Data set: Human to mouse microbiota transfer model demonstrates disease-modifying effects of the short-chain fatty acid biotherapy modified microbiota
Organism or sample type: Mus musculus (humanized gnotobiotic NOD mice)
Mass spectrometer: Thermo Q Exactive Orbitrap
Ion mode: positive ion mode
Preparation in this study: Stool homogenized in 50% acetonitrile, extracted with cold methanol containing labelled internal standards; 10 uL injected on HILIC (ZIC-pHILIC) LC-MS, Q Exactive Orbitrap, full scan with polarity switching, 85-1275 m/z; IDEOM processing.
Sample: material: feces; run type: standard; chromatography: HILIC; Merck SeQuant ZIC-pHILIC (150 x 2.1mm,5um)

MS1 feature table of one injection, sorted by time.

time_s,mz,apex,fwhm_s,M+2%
765,340.226,1.9e5,30,-
765,130.958,9.0e4,127,-
765,682.823,8.4e4,9,-
766,212.057,2.7e5,10,-
766,186.913,1.1e5,112,-
766,900.761,1.0e5,27,-
766,485.828,9.7e4,22,-
766,261.121,8.4e4,19,-
766,252.159,7.7e4,9,-
767,340.192,1.5e5,14,-
767,702.497,1.4e5,27,-
767,277.731,1.3e5,52,-
767,240.143,9.8e4,30,-
767,106.086,9.4e4,138,-
768,648.817,1.4e5,108,-
768,212.011,1.3e5,5,-
768,968.775,1.1e5,26,-
768,758.821,9.4e4,13,-
768,268.191,8.9e4,42,-
768,144.102,7.5e4,9,-
769,524.811,1.2e5,16,-
769,143.082,1.1e5,17,-
770,255.101,1.1e5,9,-
770,498.342,1.0e5,16,-
770,182.154,9.9e4,14,-
770,636.788,9.6e4,37,-
770,155.107,9.0e4,115,-
770,1052.760,8.7e4,7,-
770,240.108,8.3e4,39,-
770,187.108,7.4e4,9,-
771,144.081,1.9e5,22,-
771,302.565,1.2e5,37,-
771,171.121,9.4e4,63,-
772,228.902,9.1e4,16,-
772,354.876,8.0e4,25,-
772,374.882,7.6e4,9,-
773,249.158,1.2e5,85,-
773,171.102,8.4e4,27,-
774,564.833,1.3e5,49,-
774,674.836,1.2e5,11,-
774,443.839,1.1e5,22,-
774,735.807,7.7e4,15,-
775,100.112,2.3e5,9,-
775,340.204,1.5e5,14,-
775,724.814,9.9e4,22,-
775,592.830,9.9e4,19,-
775,199.170,9.2e4,30,-
775,228.232,8.1e4,11,-
776,212.068,2.7e5,9,-
776,340.328,1.5e5,18,-
776,453.410,1.3e5,9,-
776,180.103,9.3e4,31,-
776,127.087,8.6e4,25,-
776,862.813,8.0e4,14,-
777,227.199,1.2e5,14,-
777,212.165,1.0e5,18,-
777,128.964,9.7e4,7,-
777,132.965,9.7e4,53,-
777,104.074,9.2e4,24,-
777,195.066,7.5e4,8,-
777,508.847,1.6e5,15,-
777,413.791,1.2e5,27,-
777,682.823,8.7e4,6,-
777,401.248,8.6e4,16,-
777,128.107,7.8e4,19,-
777,177.103,7.5e4,14,-
778,274.936,1.4e5,103,-
778,208.939,1.1e5,123,-
778,132.066,1.1e5,58,-
778,608.795,8.2e4,15,-
778,143.155,7.7e4,14,-
779,486.868,2.7e5,122,-
779,244.191,8.5e4,10,-
779,302.900,7.6e4,16,-
779,250.189,7.5e4,19,-
780,698.791,9.9e4,27,-
780,144.977,8.0e4,9,-
781,212.013,1.2e5,8,-
781,630.774,1.2e5,38,-
781,343.112,9.7e4,8,-
782,162.113,2.9e5,14,-
782,146.118,2.0e5,12,-
782,373.259,9.4e4,11,-
782,158.165,9.2e4,62,-
782,170.141,8.8e4,25,-
782,454.382,7.8e4,20,-
783,292.877,2.2e5,123,-
783,182.082,1.4e5,27,-
783,182.154,9.9e4,21,-
783,808.794,9.6e4,15,-
783,640.831,9.5e4,7,-
783,485.827,8.9e4,10,-
784,102.034,3.3e5,6,-
784,210.150,1.1e5,121,-
784,524.811,1.0e5,13,-
784,614.808,9.1e4,13,-
785,156.066,2.4e5,17,-
785,480.822,1.9e5,46,-
785,652.760,1.1e5,58,-
785,462.851,9.2e4,9,-
786,226.905,1.8e5,167,-
786,150.076,1.2e5,49,-
786,522.844,8.7e4,15,-
786,540.780,7.7e4,21,-
787,214.070,2.8e5,24,-
787,174.077,2.6e5,17,-
787,122.547,1.5e5,9,-
787,171.186,7.4e4,10,-
788,252.108,3.1e5,41,-
788,88.075,2.1e5,4,-
788,252.917,8.5e4,32,-
788,226.180,7.4e4,9,-
789,316.189,1.8e5,74,-
789,213.123,1.3e5,31,-
789,212.011,1.2e5,11,-
789,227.199,1.1e5,12,-
789,153.055,7.7e4,45,-
790,212.123,3.2e5,7,-
790,340.189,2.1e5,10,-
790,340.315,1.8e5,6,-
790,362.242,1.4e5,41,-
790,158.097,1.1e5,82,-
790,284.867,9.6e4,17,-
791,212.136,2.1e5,11,-
791,357.283,1.1e5,8,-
792,100.112,2.5e5,12,-
792,88.076,1.9e5,4,-
792,674.837,1.0e5,10,-
792,115.123,9.0e4,50,-
792,294.873,8.5e4,44,-
792,332.258,7.9e4,6,-
793,340.226,2.0e5,21,-
793,186.053,1.2e5,70,-
793,240.143,1.0e5,29,-
793,183.102,9.6e4,67,-
793,498.342,8.3e4,8,-
793,900.762,7.7e4,6,-
794,212.176,1.5e5,25,-
795,462.851,9.6e4,15,-
795,286.861,8.1e4,15,-
796,564.833,1.4e5,43,-
796,130.134,9.9e4,16,-
796,257.100,8.9e4,23,-
796,286.213,8.9e4,21,-
796,613.417,8.5e4,6,-
796,592.832,8.4e4,13,-
796,464.844,1.4e5,70,-
796,127.087,8.4e4,17,-
797,174.046,1.7e5,48,-
797,738.812,1.0e5,23,-
797,474.806,1.0e5,8,-
797,172.170,9.8e4,59,-
797,126.055,8.7e4,28,-
797,210.124,7.7e4,26,-
798,360.181,1.3e5,13,-
798,261.121,8.9e4,19,-
798,396.219,7.7e4,24,-
799,212.057,3.3e5,9,-
799,88.076,2.0e5,8,-
799,392.288,1.3e5,49,-
799,224.186,9.7e4,19,-
799,128.969,7.6e4,23,-
799,245.150,7.6e4,9,-
800,174.186,2.8e5,36,-
800,724.816,7.9e4,10,-
800,606.826,7.8e4,6,-
800,180.103,7.6e4,37,-
802,414.851,2.3e5,57,-
802,418.848,1.6e5,8,-
802,652.759,1.1e5,18,-
802,710.815,1.0e5,33,-
802,227.139,8.4e4,11,-
802,228.902,8.2e4,36,-
803,536.840,9.1e4,15,-
803,252.159,7.5e4,10,-
803,272.259,7.5e4,5,-
804,357.283,8.3e4,19,-
804,173.050,7.6e4,46,-
805,88.076,2.0e5,11,-
805,613.417,1.2e5,5,-
805,173.129,1.1e5,130,-
805,640.834,7.3e4,11,-
806,212.176,1.2e5,8,-
806,608.794,1.1e5,14,-
806,401.248,9.3e4,19,-
806,326.281,8.5e4,9,-
806,682.521,8.4e4,14,-
806,474.835,7.7e4,11,-
807,117.139,8.9e4,22,-
807,326.853,7.9e4,20,-
808,453.278,1.6e5,41,-
808,129.139,1.1e5,40,-
808,227.152,1.0e5,6,-
809,352.253,2.1e5,21,-
809,235.689,1.1e5,40,-
809,182.082,9.5e4,15,-
809,285.743,8.6e4,17,-
810,212.017,1.1e5,9,-
811,552.813,9.5e4,15,-
811,104.074,8.4e4,21,-
811,212.183,7.9e4,7,-
812,102.034,1.1e5,15,-
812,373.258,9.3e4,10,-
813,212.079,3.0e5,8,-
813,100.112,2.4e5,33,-
813,307.213,1.1e5,28,-
813,128.107,8.3e4,17,-
813,498.343,7.7e4,12,-
813,396.219,7.7e4,12,-
814,180.940,8.2e4,17,-
814,392.826,1.0e5,5,-
814,195.066,7.8e4,84,-
814,586.784,7.6e4,6,-
815,340.294,2.3e5,20,-
815,358.880,2.0e5,29,-
815,212.011,1.1e5,12,-
815,350.268,1.1e5,11,-
815,710.815,9.3e4,19,-
815,135.102,9.2e4,9,-
816,302.566,1.6e5,4,-
816,184.145,9.0e4,6,-
816,454.382,8.3e4,14,-
816,458.833,8.0e4,20,-
817,299.713,7.6e4,11,-
818,233.043,2.2e5,11,-
818,174.077,8.3e4,15,-
819,258.095,2.1e5,16,-
819,482.820,1.4e5,22,-
819,212.176,1.4e5,15,-
819,524.811,1.2e5,30,-
819,816.780,1.1e5,85,-
819,508.846,9.6e4,8,-
819,132.965,8.3e4,9,-
820,212.136,2.0e5,5,-
822,212.068,2.5e5,26,-
822,340.226,2.1e5,21,-
822,340.204,1.6e5,35,-
822,231.134,7.4e4,16,-
823,440.829,2.9e5,162,-
823,530.820,9.4e4,19,-
823,98.995,8.0e4,13,-
824,546.795,2.2e5,127,-
824,189.016,1.6e5,20,-
824,608.795,1.5e5,17,-
824,240.132,8.8e4,34,-
824,170.129,7.8e4,17,-
825,252.145,2.2e5,28,-
825,163.133,1.0e5,33,-
825,277.731,1.0e5,9,-
825,242.914,9.8e4,11,-
825,199.170,9.3e4,108,-
825,224.186,7.5e4,18,-
826,340.179,1.5e5,9,-
826,129.066,1.4e5,98,-
826,452.358,1.2e5,142,-
826,542.852,1.2e5,48,-
826,182.082,1.1e5,22,-
826,373.258,9.3e4,9,-
826,626.832,8.9e4,31,-
826,310.201,8.7e4,23,-
826,398.325,8.6e4,13,-
826,682.520,8.2e4,20,-
827,340.316,1.6e5,30,-
827,679.572,9.5e4,45,-
827,249.158,8.9e4,18,-
827,968.781,8.2e4,7,-
827,304.248,7.5e4,20,-
828,123.045,9.1e4,49,-
828,250.189,7.9e4,24,-
829,158.097,1.0e5,9,-
829,158.118,9.2e4,48,-
829,198.113,8.2e4,13,-
830,168.069,1.0e5,31,-
830,216.124,1.0e5,64,-
830,392.856,7.5e4,10,-
831,493.812,1.2e5,78,-
831,166.108,1.1e5,59,-
831,105.068,1.0e5,12,-
831,702.497,1.0e5,9,-
831,160.076,9.8e4,76,-
831,111.056,9.2e4,46,-
831,127.087,8.9e4,46,-
831,252.159,8.5e4,28,-
832,315.159,1.0e5,10,-
832,215.176,8.9e4,269,-
832,132.965,8.9e4,12,-
833,104.063,2.5e5,11,-
833,104.080,1.9e5,15,-
833,413.791,1.4e5,15,-
833,480.852,1.2e5,127,-
833,212.014,1.1e5,55,-
833,157.098,1.1e5,40,-
833,97.995,9.0e4,102,-
833,105.078,7.8e4,9,-
833,88.076,2.3e5,47,-
833,188.027,1.2e5,17,-
833,227.152,1.1e5,18,-
834,454.846,1.6e5,13,-
834,155.118,1.3e5,59,-
835,242.223,1.3e5,43,-
835,147.169,1.2e5,40,-
835,113.071,1.1e5,21,-
835,160.181,8.2e4,68,-
836,104.065,1.0e5,5,-
836,212.019,8.7e4,29,-
836,193.134,7.8e4,22,-
837,212.056,2.4e5,15,-
837,104.059,1.8e5,17,-
837,145.097,1.4e5,22,-
837,106.075,1.1e5,14,-
838,100.112,3.1e5,7,-
838,102.034,1.5e5,10,-
838,104.107,9.9e4,17,-
838,250.189,7.4e4,16,-
839,398.325,1.0e5,12,-
839,168.087,9.8e4,56,-
839,257.100,8.7e4,15,-
840,111.044,1.3e5,21,-
840,340.328,1.2e5,9,-
840,277.731,1.2e5,19,-
840,231.134,8.5e4,6,-
840,401.247,8.2e4,38,-
841,212.062,3.0e5,36,-
841,340.193,1.9e5,12,-
841,227.139,1.1e5,26,-
841,307.213,7.9e4,27,-
842,100.112,2.1e5,4,-
842,205.069,1.8e5,16,-
842,129.139,1.0e5,22,-
842,143.011,7.8e4,32,-
842,393.313,7.4e4,12,-
843,530.818,1.0e5,10,-
843,235.689,9.0e4,8,-
843,900.758,8.2e4,6,-
843,390.831,8.1e4,35,-
843,226.180,8.1e4,14,-
843,490.805,7.9e4,10,-
844,630.773,9.8e4,73,-
844,186.913,8.4e4,27,-
844,116.107,7.6e4,17,-
845,258.111,3.5e5,15,-
845,212.178,1.1e5,16,-
845,398.873,1.0e5,10,-
845,224.186,8.9e4,7,-
845,180.940,8.8e4,11,-
846,340.294,1.7e5,13,-
847,100.112,2.3e5,13,-
847,174.161,2.2e5,21,-
847,453.410,1.4e5,11,-
848,212.079,3.6e5,8,-
848,482.818,1.2e5,60,-
848,171.121,8.2e4,5,-
849,244.079,2.0e5,24,-
849,462.851,7.9e4,9,-
850,239.150,9.4e4,70,-
850,180.103,8.7e4,81,-
851,414.141,2.2e5,18,-
851,199.101,1.7e5,24,-
851,313.176,1.2e5,131,-
851,373.258,8.8e4,19,-
852,180.087,3.1e5,24,-
852,221.025,1.7e5,18,-
853,453.278,1.8e5,42,-
853,228.233,9.3e4,51,-
853,508.844,8.1e4,24,-
853,251.164,7.3e4,9,-
854,252.917,1.1e5,74,-
854,163.061,3.4e5,26,-
854,161.092,1.6e5,13,-
854,212.175,1.2e5,33,-
854,145.050,1.1e5,21,-
854,348.257,1.1e5,60,-
854,256.165,9.3e4,14,-
854,166.065,7.4e4,39,-
855,679.572,8.5e4,47,-
856,212.133,2.9e5,9,-
856,205.058,1.6e5,20,-
856,540.779,1.3e5,65,-
856,212.180,8.6e4,13,-
857,702.496,1.2e5,19,-
857,127.039,1.0e5,20,-
857,732.796,7.6e4,6,-
858,454.847,1.0e5,20,-
858,196.082,8.5e4,64,-
858,252.159,7.4e4,11,-
859,608.793,9.2e4,43,-
859,392.826,8.8e4,13,-
859,263.911,7.4e4,8,-
860,357.283,1.0e5,25,-
860,174.088,9.8e4,16,-
860,374.882,8.7e4,52,-
862,100.112,2.6e5,19,-
863,292.909,3.2e5,151,-
864,460.831,7.5e4,11,-
865,145.986,1.0e5,34,-
865,187.945,9.1e4,49,-
865,147.065,9.0e4,13,-
865,231.134,8.5e4,23,-
865,304.249,7.6e4,45,-
866,334.865,2.7e5,166,-
